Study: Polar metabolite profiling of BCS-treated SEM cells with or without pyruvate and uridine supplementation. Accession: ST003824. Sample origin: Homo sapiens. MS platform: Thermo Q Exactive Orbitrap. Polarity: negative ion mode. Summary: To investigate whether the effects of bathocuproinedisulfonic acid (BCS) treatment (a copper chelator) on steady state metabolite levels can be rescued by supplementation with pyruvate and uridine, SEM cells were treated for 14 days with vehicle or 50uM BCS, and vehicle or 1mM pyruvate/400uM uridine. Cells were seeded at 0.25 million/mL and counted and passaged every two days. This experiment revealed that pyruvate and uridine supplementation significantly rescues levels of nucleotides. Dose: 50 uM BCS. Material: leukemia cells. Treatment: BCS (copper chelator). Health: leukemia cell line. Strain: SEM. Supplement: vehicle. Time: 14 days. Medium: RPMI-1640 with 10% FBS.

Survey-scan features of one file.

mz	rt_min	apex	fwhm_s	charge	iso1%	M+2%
444.948	15.45	1.1e5	20	-	-	-
112.988	15.46	1.9e5	19	-	-	-
129.019	15.49	5.1e5	16	-	-	-
141.002	15.54	7.6e4	16	-	-	-
406.903	15.56	1.2e5	143	-	-	-
335.008	15.61	8.0e4	22	-	-	-
80.965	15.69	3.8e5	14	-	-	-
351.003	15.72	6.2e4	16	1	21	-
129.019	15.74	4.7e5	9	-	-	-
135.945	15.77	1.6e5	233	-	-	-
137.941	15.77	6.8e4	205	-	-	-
271.987	15.77	6.2e4	13	-	-	-
93.019	15.80	5.9e4	28	-	-	-
121.029	15.82	7.4e5	72	-	-	-
87.045	15.95	3.4e5	22	-	-	-
93.019	15.95	7.0e4	8	-	-	-
363.977	16.02	8.3e4	17	-	-	-
80.965	16.08	3.7e5	25	-	-	-
99.009	16.08	3.3e5	140	-	-	-
129.019	16.19	4.6e5	8	-	-	-
93.019	16.21	6.8e4	16	-	-	-
172.958	16.29	5.4e5	266	-	-	-
129.019	16.32	4.7e5	6	-	-	-
112.988	16.34	2.0e5	45	-	-	-
105.019	16.39	3.0e5	70	-	-	-
129.019	16.45	4.8e5	6	-	-	-
80.965	16.47	3.7e5	108	-	-	-
112.988	16.47	1.5e5	89	-	-	-
87.045	16.50	3.5e5	39	1	5	-
328.925	16.52	1.7e5	164	1	18	-
93.019	16.52	6.8e4	22	-	-	-
129.019	16.60	4.6e5	12	-	-	-
115.040	16.63	2.8e5	25	-	-	-
110.025	16.63	2.5e5	27	-	-	-
121.029	16.71	6.6e5	6	-	-	-
129.019	16.81	4.5e5	34	-	-	-
87.045	16.86	3.4e5	27	-	-	-
115.040	16.86	2.7e5	8	-	-	-
314.886	16.94	7.3e4	131	-	-	-
121.029	16.97	6.9e5	41	-	-	-
156.943	17.10	8.8e4	219	-	-	-
110.025	17.12	2.7e5	36	-	-	-
250.948	17.15	1.3e5	107	-	-	-
87.045	17.17	3.3e5	6	-	-	-
154.960	17.23	7.0e4	133	-	-	-
93.019	17.25	6.4e4	16	-	-	-
180.958	17.25	6.3e4	176	-	-	-
254.919	17.36	7.6e4	81	-	-	-
93.019	17.36	5.7e4	6	-	-	-
395.969	17.43	1.3e5	30	-	-	-
87.045	17.46	3.3e5	20	-	-	-
94.993	17.46	2.2e5	112	-	-	-
172.970	17.46	9.2e4	131	-	-	-
394.965	17.49	8.2e5	30	-	-	-
129.019	17.49	4.2e5	12	-	-	-
105.019	17.51	3.0e5	34	-	-	-
396.961	17.54	8.7e4	29	-	-	-
129.019	17.59	4.1e5	6	-	-	-
244.906	17.64	7.6e4	31	-	-	-
204.913	17.64	6.9e4	58	-	-	-
110.025	17.67	2.5e5	105	-	-	-
310.878	17.67	6.5e4	20	-	-	-
129.019	17.69	4.2e5	22	-	-	-
121.029	17.80	7.4e5	69	-	-	-
838.731	17.80	6.0e4	6	-	-	-
96.977	17.82	8.6e4	323	-	-	-
167.038	17.82	6.1e4	18	-	-	-
162.952	17.85	1.7e5	6	-	-	-
129.031	17.85	1.1e5	329	-	-	-
979.348	17.85	6.9e4	7	-	-	-
898.210	17.85	6.1e4	6	-	-	-
234.158	17.85	5.7e4	3	-	-	-
115.003	17.87	1.1e5	6	-	-	-
185.112	17.87	9.7e4	332	-	-	-
177.092	17.87	9.7e4	329	-	-	-
127.003	17.87	9.3e4	6	-	-	-
120.972	17.87	7.6e4	54	-	-	-
246.930	17.87	6.9e4	10	-	-	-
99.009	17.90	2.8e5	28	-	-	-
71.013	17.90	1.2e5	7	-	-	-
200.957	17.90	1.2e5	12	-	-	-
222.915	17.90	6.5e4	9	-	-	-
162.953	17.92	3.1e5	10	-	-	-
354.860	17.92	1.1e5	22	-	-	-
246.898	17.95	5.9e5	22	-	-	-
79.865	17.95	2.0e5	15	-	-	-
84.991	17.95	1.4e5	12	-	-	-
103.412	17.95	1.4e5	12	-	-	-
909.038	17.95	1.3e5	7	-	-	-
140.934	17.95	1.1e5	10	-	-	-
163.014	17.95	1.1e5	9	-	-	-
76.199	17.95	8.1e4	6	-	-	-
146.987	17.95	8.0e4	6	-	-	-
350.871	17.95	6.8e4	6	-	-	-
232.925	17.95	6.8e4	3	-	-	-
180.926	17.97	5.0e5	28	-	-	-
567.831	17.97	2.4e5	15	-	-	-
162.905	17.97	1.8e5	16	-	-	-
226.018	17.97	1.5e5	5	-	-	-
101.989	17.97	1.2e5	12	-	-	-
